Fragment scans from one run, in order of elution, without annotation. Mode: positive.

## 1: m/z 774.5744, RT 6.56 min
184.0537 <100> 138.0666 <18> 286.2624 <15> 290.2390 <10> 774.5751 <7> 185.0574 <6> 771.5385 <6> 274.2393 <6> 275.2239 <5> 145.0771 <5>

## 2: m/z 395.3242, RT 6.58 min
211.1312 <100> 251.1668 <73> 157.0791 <48> 213.1462 <44> 159.0945 <44> 253.1807 <42> 199.1287 <38> 69.0365 <37> 183.0970 <37> 197.1129 <36>

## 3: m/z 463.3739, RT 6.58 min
381.3444 <100> 159.0953 <50> 427.3524 <47> 409.3380 <40> 399.3544 <37> 382.3471 <31> 147.0942 <31> 145.0789 <31> 161.1117 <28> 241.1813 <27>

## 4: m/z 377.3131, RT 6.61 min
157.0792 <100> 377.3131 <51> 159.0951 <43> 149.1096 <13> 171.0962 <11> 158.0840 <10> 107.0578 <8> 121.0761 <8> 197.1160 <6> 109.0746 <6>

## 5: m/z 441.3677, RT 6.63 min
441.3675 <100> 287.2252 <12> 135.0930 <6> 189.1450 <6> 233.1743 <6> 149.0736 <5> 191.1611 <5> 235.1538 <4> 423.3547 <4> 177.1435 <4>

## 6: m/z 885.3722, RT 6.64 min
441.3682 <100> 442.3712 <53> 885.3734 <52> 119.0592 <37> 767.2921 <36> 807.3228 <24> 689.2452 <20> 649.2136 <16> 768.2965 <15> 808.3276 <11>

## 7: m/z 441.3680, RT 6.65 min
441.3676 <100> 439.3517 <18> 287.2253 <13> 135.0924 <11> 149.0736 <8> 189.1438 <7> 235.1531 <6> 121.0749 <6> 191.1601 <6> 423.3553 <6>

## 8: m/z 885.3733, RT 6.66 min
885.3710 <100> 119.0592 <69> 767.2925 <49> 807.3253 <38> 689.2422 <32> 768.2938 <27> 649.2119 <27> 808.3279 <26> 575.2640 <22> 690.2458 <18>

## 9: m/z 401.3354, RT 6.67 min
401.3354 <100> 383.3223 <32> 135.0940 <23> 95.0559 <23> 175.0917 <19> 365.3114 <18> 109.0734 <16> 123.0901 <14> 189.1097 <14> 145.0785 <13>

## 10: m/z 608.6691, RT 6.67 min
608.6696 <100> 296.3187 <19> 352.3860 <18> 547.2690 <8> 590.6671 <6> 353.3905 <6> 591.6595 <3> 356.3820 <2> 297.3245 <2> 548.2708 <2>

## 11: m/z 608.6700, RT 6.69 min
608.6703 <100> 352.3851 <23> 296.3194 <20> 353.3889 <5> 590.6570 <4> 297.3232 <4> 547.2588 <3> 591.6603 <2> 356.3786 <2> 355.1747 <2>

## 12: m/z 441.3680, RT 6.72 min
439.3525 <100> 441.3646 <24> 149.1098 <16> 191.1595 <13> 95.0568 <11> 147.0942 <10> 123.0907 <10> 135.0920 <10> 149.0738 <9> 109.0750 <8>

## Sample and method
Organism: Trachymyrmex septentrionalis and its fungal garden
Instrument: impact HD
Extract: dichloromethane:methanol 2:1
Chamber: top
Latitude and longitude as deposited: 39.75 N, 74.58 W
Material: fungus garden
Project: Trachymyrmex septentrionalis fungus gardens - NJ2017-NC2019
